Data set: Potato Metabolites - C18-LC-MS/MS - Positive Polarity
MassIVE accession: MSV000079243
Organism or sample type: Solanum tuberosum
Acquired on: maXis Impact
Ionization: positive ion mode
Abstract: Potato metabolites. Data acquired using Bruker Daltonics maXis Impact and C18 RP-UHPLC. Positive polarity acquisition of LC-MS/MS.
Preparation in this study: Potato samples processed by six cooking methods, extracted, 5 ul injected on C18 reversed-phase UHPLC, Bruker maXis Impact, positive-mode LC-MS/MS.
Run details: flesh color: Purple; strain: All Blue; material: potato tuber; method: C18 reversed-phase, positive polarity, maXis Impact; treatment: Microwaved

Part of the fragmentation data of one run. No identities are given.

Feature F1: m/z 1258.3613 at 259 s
147.0433 (44), 167.0337 (100), 177.0326 (19), 189.0324 (17), 275.0861 (15), 287.0347 (14), 293.1033 (91), 306.0760 (49), 307.0758 (16), 308.0856 (51), 313.0544 (18), 317.0634 (39), 335.0782 (26), 479.1147 (21)

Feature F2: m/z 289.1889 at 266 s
84.0819 (21), 86.0977 (9), 103.0553 (11), 112.0760 (5), 120.0801 (100), 121.0826 (9), 129.1020 (41), 130.0890 (7), 167.0349 (5), 201.1212 (11), 202.1298 (8), 218.1503 (13), 233.1623 (8), 259.1617 (5)

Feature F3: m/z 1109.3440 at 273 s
147.0437 (8), 167.0333 (7), 293.1016 (18), 329.0651 (56), 330.0700 (13), 347.0759 (100), 348.0790 (19), 491.1190 (9), 509.1265 (4), 783.2121 (21), 784.2147 (12), 945.2659 (23), 946.2693 (13), 947.2676 (5)

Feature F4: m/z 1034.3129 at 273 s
147.0424 (10), 163.0368 (6), 293.1011 (9), 329.0647 (6), 347.0729 (7), 400.1367 (7), 401.0860 (100), 402.0888 (17), 563.1362 (21), 564.1384 (8), 855.2305 (17), 856.2277 (11), 1017.2820 (22), 1018.2896 (10)

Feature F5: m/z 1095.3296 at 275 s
147.0436 (9), 167.0345 (7), 179.0370 (6), 293.1015 (12), 317.0644 (10), 329.0653 (62), 330.0683 (19), 347.0757 (100), 348.0783 (21), 491.1175 (8), 783.2114 (26), 784.2099 (13), 945.2639 (21), 946.2673 (14)

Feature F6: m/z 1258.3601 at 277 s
147.0420 (99), 167.0328 (83), 179.0480 (16), 233.0581 (16), 275.0909 (26), 276.0904 (15), 277.0705 (27), 293.1006 (87), 294.1010 (20), 308.0901 (100), 335.0739 (27), 347.0782 (21), 459.1302 (34), 1258.3462 (19)

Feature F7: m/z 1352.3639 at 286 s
317.0651 (100), 318.0688 (22), 319.0699 (7), 479.1172 (43), 480.1197 (10), 771.2108 (40), 772.2151 (17), 773.2180 (6), 933.2654 (90), 934.2670 (44), 935.2720 (13)

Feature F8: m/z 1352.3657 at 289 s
147.0418 (13), 179.0497 (15), 293.1022 (19), 308.0901 (35), 317.0664 (100), 429.0812 (20), 479.1166 (53), 480.1225 (19), 591.1326 (9), 641.1688 (19), 771.2115 (28), 772.2202 (12), 933.2645 (46), 934.2661 (32)

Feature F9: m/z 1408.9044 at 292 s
317.0656 (100), 318.0686 (17), 479.1175 (36), 480.1212 (9), 771.2113 (36), 772.2144 (17), 773.2152 (6), 933.2650 (58), 934.2692 (32), 935.2719 (13)

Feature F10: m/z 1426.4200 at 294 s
317.0647 (100), 318.0674 (20), 335.0741 (6), 479.1169 (35), 480.1212 (10), 771.2118 (39), 772.2152 (20), 773.2151 (6), 933.2651 (72), 934.2688 (34), 935.2692 (13), 936.2637 (6)

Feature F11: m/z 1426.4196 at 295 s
317.0645 (100), 318.0677 (19), 479.1169 (31), 480.1203 (8), 771.2115 (37), 772.2132 (16), 933.2638 (57), 934.2668 (28), 935.2708 (11), 963.2766 (7), 964.2774 (4)

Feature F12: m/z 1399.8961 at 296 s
317.0643 (100), 318.0654 (25), 336.9313 (5), 479.1168 (34), 480.1181 (8), 771.2132 (34), 772.2131 (14), 773.2169 (5), 933.2630 (64), 934.2661 (38), 935.2710 (12)

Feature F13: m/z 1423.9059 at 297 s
147.0432 (19), 167.0338 (12), 209.0430 (14), 293.1003 (41), 317.0645 (100), 318.0679 (21), 335.0749 (55), 479.1163 (38), 771.2120 (35), 772.2137 (21), 933.2637 (49), 934.2670 (28), 935.2705 (12), 963.2726 (16)

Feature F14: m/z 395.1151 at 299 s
103.0592 (16), 119.0452 (24), 120.0786 (23), 129.1000 (24), 139.0379 (24), 147.0435 (73), 155.1189 (41), 157.0525 (15), 163.0331 (15), 166.0882 (23), 167.0335 (100), 201.1192 (18), 209.0439 (31), 275.0557 (17)

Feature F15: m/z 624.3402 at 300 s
136.0756 (6), 475.9945 (5), 477.9911 (6), 540.0041 (15), 558.0160 (5), 622.0284 (100)

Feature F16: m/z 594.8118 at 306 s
84.0825 (68), 86.0975 (40), 115.0846 (42), 120.0823 (100), 169.0631 (58), 183.1473 (53), 209.0933 (49), 226.1149 (42), 321.1526 (49), 437.7516 (41), 486.2565 (42), 487.2595 (46), 539.2664 (75), 594.8044 (44)

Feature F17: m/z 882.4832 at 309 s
116.0711 (19), 177.0508 (9), 185.1640 (16), 213.1597 (68), 214.1633 (13), 229.1545 (72), 230.1566 (22), 312.1251 (14), 317.0616 (8), 326.2419 (54), 327.2480 (11), 441.3069 (49), 442.3079 (13), 882.4839 (100)

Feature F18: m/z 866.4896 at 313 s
129.1029 (3), 131.0870 (1), 147.0446 (2), 147.0741 (2), 167.0404 (1), 187.1409 (1), 213.1545 (1), 245.1089 (1), 317.0710 (2), 475.2272 (1), 570.3167 (1), 864.1163 (1), 864.4861 (2), 866.4897 (100)

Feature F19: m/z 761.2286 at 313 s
136.0741 (9), 147.0441 (100), 148.0482 (10), 249.0401 (92), 250.0448 (12), 257.0838 (8), 289.0688 (7), 293.1010 (41), 317.0616 (7), 411.0921 (13), 412.0929 (7), 449.2395 (7), 469.1391 (10), 622.0294 (11)

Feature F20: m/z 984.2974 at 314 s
147.0430 (54), 148.0470 (10), 167.0339 (23), 177.0541 (8), 185.0451 (32), 213.0909 (8), 231.1079 (8), 275.0898 (15), 293.1017 (100), 294.1068 (10), 317.0629 (9), 318.0717 (8), 331.0796 (15), 455.1537 (8)

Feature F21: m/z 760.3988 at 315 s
110.0739 (24), 136.0746 (39), 147.0428 (32), 183.1123 (22), 201.1228 (72), 229.1175 (26), 249.0401 (23), 346.7158 (26), 446.7362 (100), 447.2372 (28), 489.2797 (22), 503.2746 (36), 610.3394 (14), 622.0255 (28)

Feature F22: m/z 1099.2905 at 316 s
147.0434 (9), 227.1017 (14), 293.0995 (13), 317.0656 (9), 318.0690 (11), 359.1537 (18), 360.1602 (7), 483.0913 (100), 484.0937 (35), 645.1443 (34), 646.1450 (10), 937.2449 (22), 938.2369 (13), 1099.2952 (22)

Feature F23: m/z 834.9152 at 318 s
120.0792 (58), 129.1033 (35), 165.0987 (27), 173.1264 (100), 201.1203 (65), 202.1238 (31), 276.1319 (92), 317.0625 (34), 347.1663 (34), 348.1873 (31), 476.2425 (26), 763.3574 (48), 763.8559 (32), 834.9084 (37)

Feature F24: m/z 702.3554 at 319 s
129.1011 (73), 130.0477 (20), 147.0750 (53), 183.1471 (68), 185.0544 (24), 201.1205 (19), 230.0750 (82), 246.1382 (25), 276.1662 (26), 326.1678 (100), 327.1258 (26), 327.1674 (24), 587.8208 (25), 588.3198 (22)

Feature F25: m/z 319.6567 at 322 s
119.0490 (4), 123.0442 (100), 124.0469 (11), 137.0589 (7), 165.0542 (13), 221.1263 (7), 222.1117 (40), 236.1243 (6), 293.1843 (4)

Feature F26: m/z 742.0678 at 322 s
129.1017 (14), 169.1337 (12), 183.1482 (12), 197.1254 (15), 211.1403 (9), 215.1369 (9), 254.1592 (9), 274.1082 (10), 300.1186 (17), 425.2375 (12), 472.2031 (9), 472.2870 (100), 473.2889 (36), 742.0641 (14)

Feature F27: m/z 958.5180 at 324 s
147.0421 (16), 215.1024 (14), 268.1259 (35), 286.1366 (33), 293.1019 (19), 298.1721 (18), 317.0615 (18), 387.1852 (25), 452.2115 (23), 470.2272 (43), 563.2287 (14), 583.3039 (34), 759.8976 (13), 958.5189 (100)

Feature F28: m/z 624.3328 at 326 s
477.9850 (7), 540.0002 (12), 558.0119 (4), 622.0233 (100)

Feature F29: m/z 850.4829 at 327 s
86.0954 (1), 147.0396 (2), 159.0879 (2), 165.1024 (1), 201.1233 (2), 211.1474 (1), 213.1147 (1), 215.1180 (1), 288.0944 (2), 295.1689 (1), 357.1745 (1), 372.1846 (1), 563.2184 (1), 850.4816 (100)

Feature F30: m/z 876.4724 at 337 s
86.0966 (3), 129.1038 (3), 136.0752 (3), 147.0740 (4), 163.0674 (3), 197.1284 (4), 215.1476 (3), 234.1133 (3), 319.0332 (3), 340.1916 (3), 477.2181 (3), 638.0218 (3), 640.3774 (4), 876.4731 (100)

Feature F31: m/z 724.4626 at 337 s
622.0333 (1), 722.4519 (1), 724.4621 (100)

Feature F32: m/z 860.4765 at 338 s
129.1022 (2), 159.0880 (1), 160.0848 (1), 170.0665 (1), 216.1091 (1), 328.1794 (1), 355.1979 (1), 365.1050 (1), 509.1457 (1), 622.2946 (1), 697.3177 (1), 857.4438 (1), 858.4870 (1), 860.4777 (100)

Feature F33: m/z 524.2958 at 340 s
85.0290 (5), 145.0487 (6), 398.3409 (100), 399.3445 (32), 400.3469 (5)

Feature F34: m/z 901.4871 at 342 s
145.0493 (24), 185.1634 (39), 213.1584 (53), 227.1042 (23), 253.1948 (100), 254.2017 (25), 271.2074 (40), 283.2401 (20), 397.3084 (22), 577.3710 (24), 739.4210 (28), 898.5193 (82), 899.5150 (63), 901.4888 (39)

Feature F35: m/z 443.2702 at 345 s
398.3419 (100), 399.3450 (29), 400.3474 (4)

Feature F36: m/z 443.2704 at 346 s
398.3417 (100), 399.3447 (28), 400.3481 (4)

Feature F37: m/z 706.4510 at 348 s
704.4365 (1), 706.4515 (100)

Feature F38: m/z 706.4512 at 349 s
706.4512 (100)

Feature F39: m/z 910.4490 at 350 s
85.0285 (10), 127.0387 (16), 145.0494 (65), 146.0541 (8), 163.0602 (98), 164.0639 (6), 191.1785 (5), 209.1880 (18), 227.2007 (100), 228.2037 (14), 245.2092 (8), 289.0916 (18), 325.1132 (67), 326.1139 (11)

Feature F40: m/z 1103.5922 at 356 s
101.0727 (12), 127.0593 (12), 186.1262 (11), 197.1581 (13), 425.2346 (13), 426.2514 (12), 777.4788 (13), 790.3918 (12), 942.4880 (13), 1001.4592 (11), 1018.9456 (19), 1095.1292 (11), 1098.5350 (11), 1103.5964 (100)

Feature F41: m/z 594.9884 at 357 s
120.0798 (70), 129.1017 (55), 201.1216 (23), 214.1165 (21), 217.1321 (63), 218.1475 (25), 219.1464 (37), 226.1193 (18), 244.1231 (20), 245.1272 (100), 246.1295 (30), 247.1444 (32), 344.1964 (55), 491.2623 (26)

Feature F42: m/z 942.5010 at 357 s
129.1031 (6), 173.1272 (7), 201.1252 (7), 218.1483 (9), 245.1270 (6), 478.3010 (6), 822.5052 (5), 894.5247 (9), 895.5236 (9), 896.5359 (5), 938.5105 (61), 939.5115 (100), 940.5165 (52), 942.5012 (31)

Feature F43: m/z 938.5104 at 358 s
129.0547 (1), 189.0759 (1), 380.3306 (1), 398.3434 (1), 894.5187 (5), 895.5234 (4), 896.5264 (1), 938.5117 (100)

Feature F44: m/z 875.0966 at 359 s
136.0764 (45), 148.0607 (43), 186.0867 (60), 241.0800 (100), 259.0923 (92), 315.1297 (52), 406.1442 (36), 696.8304 (38), 697.3300 (35), 762.3514 (35), 818.3891 (42), 818.8882 (36), 867.9250 (40), 868.4325 (66)

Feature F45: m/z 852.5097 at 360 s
86.0989 (2), 113.0776 (1), 116.0690 (2), 130.1098 (1), 159.0935 (1), 173.1240 (1), 283.1573 (1), 383.3260 (1), 712.4255 (1), 811.5696 (1), 836.3220 (1), 836.5071 (1), 850.4943 (5), 852.5085 (100)

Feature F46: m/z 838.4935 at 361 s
132.0992 (1), 136.0746 (4), 159.1150 (1), 183.1504 (3), 187.1125 (1), 201.1230 (2), 229.1346 (1), 233.1528 (1), 295.1643 (1), 296.1666 (1), 301.2102 (1), 315.1946 (1), 478.2634 (1), 838.4928 (100)

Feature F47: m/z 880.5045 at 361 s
84.0482 (3), 126.0527 (3), 197.1280 (3), 201.1330 (4), 207.1172 (4), 245.1293 (4), 249.1252 (3), 427.3076 (3), 572.2976 (4), 822.4676 (3), 862.9642 (3), 878.1763 (4), 878.4440 (3), 880.5050 (100)

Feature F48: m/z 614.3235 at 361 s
86.0983 (22), 120.0803 (43), 129.1025 (68), 143.1173 (67), 201.1230 (23), 217.1324 (77), 218.1474 (43), 219.1487 (28), 245.1285 (100), 247.1433 (44), 344.1966 (71), 411.2489 (25), 491.2625 (25), 589.2122 (22)

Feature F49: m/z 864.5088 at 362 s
84.0810 (2), 136.0762 (3), 145.0324 (2), 147.0428 (3), 199.1074 (2), 211.1413 (3), 227.1024 (4), 295.1629 (2), 306.2057 (2), 328.1359 (2), 705.2207 (2), 862.2086 (2), 862.4691 (2), 864.5104 (100)

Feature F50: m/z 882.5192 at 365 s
104.0751 (1), 115.0737 (1), 120.0794 (1), 129.0989 (1), 203.0820 (1), 217.1068 (1), 245.1296 (1), 296.1951 (1), 340.1840 (1), 442.1857 (1), 485.2610 (1), 879.4728 (1), 880.4982 (3), 882.5186 (100)

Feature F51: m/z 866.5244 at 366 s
116.0698 (2), 129.0987 (2), 136.0753 (1), 143.1193 (1), 187.1448 (1), 215.1359 (1), 217.1341 (1), 254.1135 (1), 263.1425 (1), 509.2780 (1), 824.3582 (1), 864.3616 (1), 864.5039 (1), 866.5241 (100)

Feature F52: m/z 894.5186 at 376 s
116.0695 (3), 139.0889 (2), 166.0898 (2), 167.0676 (3), 197.1279 (4), 245.1276 (2), 341.2265 (2), 344.1944 (2), 346.1993 (2), 404.9243 (2), 592.3153 (2), 764.3832 (3), 852.9579 (2), 894.5203 (100)

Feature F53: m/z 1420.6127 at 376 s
47.9098 (12), 129.0993 (12), 197.1301 (16), 217.1326 (23), 245.1279 (20), 360.1970 (14), 861.8658 (12), 1034.9766 (13), 1303.5703 (12), 1381.9714 (19), 1382.2368 (11), 1382.6222 (15), 1414.2579 (18), 1420.6084 (100)

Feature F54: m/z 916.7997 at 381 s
84.0463 (58), 228.1341 (65), 301.1146 (57), 530.7346 (50), 631.7791 (61), 632.2911 (55), 673.3859 (100), 674.3859 (60), 753.3029 (51), 761.8170 (55), 772.4472 (71), 861.3989 (53), 900.5120 (63), 901.5234 (91)

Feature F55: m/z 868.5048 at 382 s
86.1040 (11), 97.0301 (9), 130.1098 (9), 138.0498 (8), 240.1010 (7), 325.1139 (9), 381.0955 (8), 428.2000 (8), 814.5348 (12), 837.5759 (10), 860.1394 (11), 861.1777 (9), 866.4719 (14), 868.5031 (100)

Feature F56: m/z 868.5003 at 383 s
85.0831 (12), 86.0944 (10), 124.1113 (12), 126.0549 (9), 147.0706 (10), 183.1483 (14), 215.1398 (8), 283.2341 (8), 364.3407 (8), 500.1345 (8), 740.3923 (9), 791.4007 (8), 861.1541 (10), 868.5074 (100)

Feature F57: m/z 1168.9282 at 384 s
211.1086 (42), 228.1352 (61), 542.2532 (44), 616.3687 (44), 673.3863 (85), 674.3853 (54), 772.4506 (82), 900.5133 (100), 901.5205 (46), 999.5792 (100), 1000.5903 (48), 1140.0430 (42), 1140.4991 (46), 1168.9342 (79)

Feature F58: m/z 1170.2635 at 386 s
147.1134 (48), 228.1314 (100), 260.2004 (46), 357.1776 (42), 487.3251 (41), 542.2524 (64), 673.3844 (88), 772.4547 (57), 900.5117 (86), 999.5858 (80), 1000.5867 (39), 1112.6692 (47), 1113.6676 (45), 1168.5841 (58)

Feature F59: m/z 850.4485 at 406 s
129.1012 (100), 136.0743 (46), 157.1000 (48), 162.0606 (44), 172.1244 (46), 187.1400 (84), 188.0828 (42), 201.1287 (45), 205.0930 (45), 212.0998 (46), 326.1862 (52), 601.8860 (42), 682.7391 (54), 830.1508 (41)

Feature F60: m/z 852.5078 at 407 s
102.0545 (6), 116.0703 (12), 120.0805 (6), 129.1008 (8), 136.0750 (5), 271.1596 (5), 284.1884 (5), 300.0504 (5), 440.7570 (5), 518.1602 (7), 794.3282 (5), 802.3226 (5), 826.3514 (6), 852.5089 (100)

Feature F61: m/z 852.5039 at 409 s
110.0679 (6), 116.0698 (17), 118.0879 (8), 129.1001 (13), 136.0707 (11), 186.0786 (6), 370.1796 (6), 399.0760 (8), 624.3396 (8), 736.9119 (6), 808.1399 (7), 827.3179 (6), 830.7874 (7), 852.5085 (100)

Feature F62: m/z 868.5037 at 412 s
84.0855 (12), 116.0705 (15), 120.0797 (15), 121.0831 (13), 136.0729 (22), 145.0993 (19), 173.0936 (13), 187.1405 (16), 217.1391 (12), 352.1773 (12), 437.2325 (12), 523.2963 (12), 864.6052 (21), 868.5059 (100)

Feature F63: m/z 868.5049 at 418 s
83.8659 (11), 107.0702 (16), 120.0830 (15), 141.1035 (13), 161.1356 (17), 250.0913 (17), 278.1208 (12), 426.1942 (13), 558.3183 (12), 619.8318 (13), 644.0051 (18), 721.8924 (13), 856.5331 (13), 868.5014 (100)

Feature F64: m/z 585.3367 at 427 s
123.1185 (24), 124.1201 (12), 124.1356 (15), 130.0893 (11), 202.1076 (48), 203.1104 (13), 324.2181 (54), 371.2172 (100), 372.2211 (17), 373.2063 (11), 397.2429 (14), 409.1645 (15), 558.0074 (14), 585.3388 (27)

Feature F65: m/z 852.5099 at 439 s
79.0603 (14), 116.0741 (8), 129.1024 (9), 136.0826 (12), 143.1205 (12), 156.1171 (9), 187.1502 (12), 413.7216 (8), 656.3367 (9), 757.3021 (11), 805.1915 (11), 814.7775 (9), 850.6475 (8), 852.5103 (100)

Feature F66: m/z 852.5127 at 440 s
112.0438 (13), 116.0726 (10), 120.0821 (10), 129.1046 (11), 145.0609 (10), 175.1189 (10), 186.1273 (10), 186.1626 (10), 225.1308 (9), 259.9607 (10), 392.1943 (10), 441.2997 (13), 470.1856 (12), 852.5104 (100)

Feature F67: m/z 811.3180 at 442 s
409.1625 (10), 410.1691 (7), 425.1360 (100), 426.1382 (31), 427.1382 (10)

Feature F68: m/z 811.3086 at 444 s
409.1595 (6), 425.1359 (100), 426.1406 (28), 427.1374 (12)

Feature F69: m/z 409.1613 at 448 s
95.0850 (9), 129.1023 (11), 168.0531 (9), 172.9575 (8), 183.0046 (8), 185.0276 (8), 219.1035 (7), 262.0453 (7), 266.1652 (8), 277.0074 (7), 359.2534 (7), 369.1264 (8), 406.4618 (8), 409.1616 (100)

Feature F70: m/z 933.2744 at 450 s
133.0702 (11), 141.0656 (12), 184.1119 (14), 293.0042 (14), 317.0661 (100), 318.0717 (22), 331.2513 (12), 480.1325 (15), 673.2081 (12), 749.1224 (11), 771.2178 (21), 781.8027 (12), 876.3260 (15), 929.6644 (13)

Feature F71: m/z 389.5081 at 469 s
101.0596 (6), 119.0469 (26), 120.0522 (10), 120.9967 (6), 147.1199 (6), 149.0176 (9), 175.0145 (100), 176.0195 (14), 177.0229 (6), 193.0298 (11), 227.0450 (7), 275.0705 (8), 331.1283 (44), 332.1342 (10)

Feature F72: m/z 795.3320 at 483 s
140.0638 (10), 173.1356 (14), 201.1205 (8), 217.9810 (8), 291.1728 (9), 353.2830 (8), 385.9627 (9), 407.1361 (8), 409.1624 (100), 410.1670 (41), 467.2030 (9), 558.8965 (8), 644.9262 (9), 705.3473 (10)

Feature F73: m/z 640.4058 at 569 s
96.0453 (15), 117.9625 (6), 127.0344 (8), 138.0566 (9), 170.0895 (7), 171.0616 (8), 177.0476 (7), 200.0979 (6), 203.0536 (7), 360.7473 (6), 375.1907 (6), 399.8426 (6), 567.3461 (7), 640.4081 (100)

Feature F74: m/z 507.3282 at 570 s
127.0378 (4), 127.9954 (6), 142.0565 (5), 147.0410 (4), 156.0742 (6), 162.0479 (3), 163.0366 (3), 189.1779 (3), 199.9237 (4), 245.0977 (3), 281.0763 (3), 365.1160 (3), 499.9250 (4), 507.3289 (100)

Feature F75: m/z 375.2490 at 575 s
111.0422 (12), 131.9693 (7), 152.0498 (7), 161.9847 (8), 167.0213 (7), 185.0061 (7), 189.0112 (6), 199.0308 (6), 210.9086 (12), 229.1074 (7), 245.9997 (7), 279.1131 (6), 290.0203 (9), 375.2494 (100)

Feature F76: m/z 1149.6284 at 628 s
101.0247 (5), 109.0336 (5), 144.0633 (5), 162.0737 (12), 261.0381 (14), 262.0332 (5), 280.2624 (5), 534.4817 (6), 552.4960 (100), 553.5018 (32), 598.1320 (17), 599.1439 (8), 812.5739 (4), 1149.6261 (16)

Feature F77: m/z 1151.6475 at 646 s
162.0720 (14), 261.0394 (31), 282.2766 (16), 300.2861 (11), 410.3156 (10), 538.5156 (10), 554.5136 (100), 555.5130 (40), 556.5126 (17), 636.5962 (13), 788.5223 (10), 886.8823 (10), 995.8914 (10), 1151.6427 (22)

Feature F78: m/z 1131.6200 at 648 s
144.0660 (10), 162.0770 (32), 245.2218 (9), 261.0387 (31), 262.2526 (41), 263.2546 (17), 516.4786 (53), 517.4768 (17), 534.4871 (100), 535.4911 (59), 536.4952 (9), 598.1395 (29), 952.5414 (23), 1131.6251 (31)

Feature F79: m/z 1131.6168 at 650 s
162.0742 (23), 163.0791 (11), 261.0353 (36), 262.2520 (33), 516.4753 (48), 517.4809 (18), 518.4824 (9), 534.4857 (100), 535.4877 (49), 536.4973 (9), 598.1344 (24), 599.1392 (10), 776.4988 (8), 1131.6122 (23)

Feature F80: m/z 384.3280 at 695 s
132.0483 (9), 133.9800 (8), 141.0939 (8), 159.9866 (9), 162.0656 (7), 162.1162 (11), 162.9045 (8), 214.9092 (8), 230.9981 (8), 314.2002 (9), 328.2039 (8), 344.3278 (9), 364.3337 (10), 384.3290 (100)

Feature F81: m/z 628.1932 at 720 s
207.0299 (21), 223.0627 (72), 225.0426 (24), 266.9993 (31), 281.0526 (32), 285.0107 (38), 299.0628 (36), 300.0638 (16), 341.0191 (24), 355.0690 (100), 356.0737 (23), 357.0670 (30), 359.0273 (20), 371.1021 (34)

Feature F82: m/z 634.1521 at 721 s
207.0740 (16), 225.0665 (16), 283.0489 (19), 300.0594 (17), 301.0658 (19), 326.2330 (18), 342.0182 (20), 344.0308 (18), 358.0717 (26), 359.0695 (19), 373.0938 (18), 432.0913 (16), 623.8228 (16), 634.1503 (100)

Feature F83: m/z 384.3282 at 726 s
104.0711 (9), 109.0668 (12), 111.0443 (9), 127.0368 (8), 128.9646 (13), 132.0441 (8), 135.1125 (8), 143.0587 (8), 203.0481 (8), 217.9750 (9), 273.8925 (8), 360.2984 (8), 382.3323 (10), 384.3246 (100)

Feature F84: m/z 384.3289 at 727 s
85.0537 (9), 85.0922 (11), 111.1155 (12), 113.0162 (10), 115.0183 (6), 119.0210 (6), 123.0128 (7), 130.0530 (9), 132.0526 (7), 159.0664 (11), 175.0848 (6), 217.1099 (6), 382.3364 (8), 384.3294 (100)

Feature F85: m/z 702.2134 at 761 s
149.0452 (22), 223.0647 (29), 224.0679 (15), 266.9980 (16), 281.0506 (12), 285.0146 (25), 299.0633 (42), 341.0174 (19), 343.0181 (14), 355.0678 (100), 356.0703 (31), 357.0759 (15), 359.0279 (34), 371.1018 (28)

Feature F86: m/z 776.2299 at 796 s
166.0974 (23), 223.0619 (31), 281.0490 (23), 285.0118 (38), 299.0622 (40), 341.0181 (33), 355.0693 (100), 356.0706 (40), 357.0668 (21), 359.0248 (47), 360.0331 (26), 371.1009 (62), 429.0933 (30), 430.0886 (23)
